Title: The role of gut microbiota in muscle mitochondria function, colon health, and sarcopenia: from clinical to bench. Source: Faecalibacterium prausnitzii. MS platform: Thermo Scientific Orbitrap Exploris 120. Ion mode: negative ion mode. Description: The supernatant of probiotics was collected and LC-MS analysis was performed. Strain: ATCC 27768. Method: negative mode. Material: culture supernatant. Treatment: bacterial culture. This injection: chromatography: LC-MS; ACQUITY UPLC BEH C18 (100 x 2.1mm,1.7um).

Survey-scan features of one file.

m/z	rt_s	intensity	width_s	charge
190.1	118	4.1e7	3	1
207.1	119	2.3e7	4	1
388.2	119	1.2e7	3	1
424.2	119	4.5e6	3	-
229.2	119	1.3e8	4	1
98.0	119	1.4e7	24	-
259.1	119	9.8e6	3	1
372.2	120	1.1e7	3	1
408.1	120	4.4e6	3	1
162.0	121	7.8e6	4	-
148.0	121	6.2e6	4	-
302.2	121	5.9e6	3	-
425.2	122	6.5e6	5	-
170.1	122	6.0e6	4	1
334.2	122	3.0e6	3	1
406.1	123	5.3e6	3	1
247.1	123	2.7e7	3	1
354.2	124	2.0e7	4	1
390.2	124	9.4e6	3	1
392.2	124	3.0e6	3	1
326.2	125	3.7e6	3	1
151.0	125	6.9e7	2	1
159.0	125	1.0e7	3	-
144.0	125	3.4e6	5	-
190.0	126	1.5e7	3	1
176.1	126	4.0e6	5	-
342.1	126	3.8e6	3	1
112.0	126	3.0e6	3	-
151.0	127	1.2e8	3	1
372.2	127	1.2e7	3	1
160.0	127	5.3e6	3	-
364.2	127	4.0e6	3	1
408.1	127	3.0e6	4	1
328.2	127	4.6e6	4	1
259.1	127	3.9e6	6	1
340.2	128	7.7e6	3	1
374.2	128	6.7e6	3	1
445.2	128	5.1e6	5	1
417.2	129	1.6e7	3	1
293.2	129	1.4e7	4	1
344.2	129	8.8e6	5	1
300.2	129	6.7e6	4	1
235.1	129	3.7e6	3	1
634.3	130	4.8e6	3	1
503.3	131	4.7e6	5	1
265.1	131	8.2e6	3	1
275.1	132	5.4e7	3	1
215.1	132	2.4e7	3	1
551.2	132	1.4e7	3	1
556.3	132	5.5e6	4	1
616.3	133	1.3e7	3	1
178.0	133	4.1e6	3	-
318.1	133	3.1e6	3	-
340.2	133	3.5e7	3	1
376.2	133	6.9e6	3	1
681.4	133	5.6e6	3	1
519.2	133	3.5e6	3	-
89.0	134	6.5e8	5	1
187.0	134	5.1e7	5	1
186.0	134	1.3e7	5	-
409.2	135	6.4e6	5	1
279.1	135	6.1e6	6	1
229.1	135	5.5e6	4	1
425.2	135	4.5e6	8	1
122.0	135	4.1e6	3	-
402.1	135	4.0e6	3	1
221.0	135	3.7e6	5	-
213.1	136	1.1e7	3	1
286.2	137	5.8e6	5	1
489.3	137	5.6e6	6	1
241.1	137	1.4e8	2	1
330.2	137	1.0e7	6	1
164.1	137	4.4e6	3	1
572.3	137	4.0e6	3	1
483.2	138	5.9e7	3	1
155.0	138	5.7e6	3	1
197.1	138	3.0e6	3	1
314.1	139	1.7e7	3	1
150.0	139	6.1e6	3	-
556.2	139	5.4e6	3	1
745.4	139	4.7e6	3	1
111.0	139	3.3e6	3	1
227.1	139	1.5e7	4	1
265.1	139	7.0e6	3	1
887.5	141	6.6e6	6	1
103.0	141	3.9e6	3	-
245.1	141	3.1e6	5	1
326.2	142	2.7e7	3	1
362.1	142	4.5e6	3	1
653.4	142	4.3e6	3	1
201.1	143	4.6e7	3	1
586.3	143	1.6e7	3	1
235.1	143	1.0e7	3	1
558.3	143	4.1e6	3	1
259.1	143	5.3e7	3	1
519.2	143	1.3e7	3	1
221.1	143	9.4e6	3	-
305.1	143	4.5e6	3	1
491.2	143	4.3e6	4	1
231.1	144	4.6e7	5	1
312.2	144	1.5e7	3	1
572.2	144	1.0e7	3	1
634.3	144	3.1e6	5	1
286.2	145	1.2e7	3	1
316.2	145	6.3e6	7	1
251.1	145	5.1e6	4	1
130.1	146	5.0e6	4	-
173.1	146	3.2e6	4	-
391.2	146	3.0e6	7	1
227.1	147	7.5e7	2	-
455.2	149	8.1e7	3	1
228.1	149	2.1e7	3	-
347.1	149	4.6e6	3	-
291.1	149	4.5e6	3	1
183.1	149	4.3e6	3	-
222.0	149	2.9e6	6	-
540.3	149	1.0e7	3	1
312.2	149	7.2e6	3	1
459.2	149	5.2e6	5	1
241.1	150	1.3e7	4	1
119.0	151	1.9e7	7	1
326.2	151	9.4e6	5	1
745.4	151	2.9e6	5	1
383.2	152	3.8e7	3	1
342.2	152	8.6e6	4	1
251.1	152	6.8e6	3	1
193.1	152	3.7e6	3	1
231.1	153	2.1e7	4	1
441.2	153	8.8e6	4	1
241.1	155	1.4e7	4	1
625.3	157	1.4e7	3	1
213.1	157	9.6e6	5	1
387.2	157	7.2e6	3	1
286.2	157	3.8e6	5	1
397.2	157	3.7e6	6	1
164.1	157	7.2e8	2	1
147.0	157	6.9e7	3	1
249.1	157	3.5e7	3	1
427.2	157	1.3e7	3	1
251.1	157	1.1e7	3	1
302.2	157	8.8e6	3	1
344.1	157	8.2e6	3	-
288.2	157	5.9e6	3	1
275.1	157	5.6e6	3	1
179.1	157	4.6e6	3	-
367.2	157	3.3e6	6	-
342.2	158	3.4e7	4	-
291.1	158	2.4e7	3	-
330.1	158	1.5e7	4	1
357.2	158	3.4e6	7	-
163.1	158	8.0e6	4	-
272.2	158	4.5e6	6	-
431.3	158	4.0e6	3	1
290.1	158	3.9e6	3	-
381.2	158	3.5e6	3	-
235.1	158	3.3e6	3	-
201.1	159	1.2e8	3	1
173.1	159	1.9e7	3	-
389.2	159	3.0e6	3	-
203.1	160	1.9e8	3	1
187.1	160	1.5e8	6	1
494.3	160	1.1e8	3	1
407.2	160	7.4e6	3	1
343.2	160	5.5e6	5	-
362.1	160	4.6e6	3	1
375.2	160	4.1e6	3	1
193.1	160	3.5e6	4	-
217.1	160	2.7e8	5	1
281.1	160	2.3e7	3	1
298.1	160	1.9e7	5	1
213.1	160	8.5e6	3	-
435.2	160	7.8e6	5	1
324.2	160	5.2e6	3	-
531.3	160	3.8e6	3	1
130.1	161	6.5e8	3	1
221.1	161	2.4e7	3	-
516.3	161	8.8e6	4	1
292.1	161	6.5e6	3	-
75.0	161	4.3e6	7	-
116.1	161	4.2e6	3	-
259.1	161	3.4e6	3	1
560.3	163	3.7e7	4	1
332.2	163	2.1e7	3	-
328.1	163	1.7e7	6	1
687.4	163	1.0e7	5	1
401.2	163	4.1e6	4	1
258.1	163	4.0e6	3	-
225.1	163	4.0e7	3	-
219.1	163	2.4e7	3	-
119.0	164	5.1e7	4	1
160.1	164	6.2e6	4	-
247.1	164	4.2e6	3	1
227.1	166	4.1e7	6	1
435.2	166	1.0e7	2	1
302.2	166	9.2e6	3	1
332.2	166	4.3e6	3	1
261.1	166	3.1e6	3	1
130.1	167	3.3e8	4	1
217.1	167	1.6e8	3	1
395.2	167	3.7e7	3	1
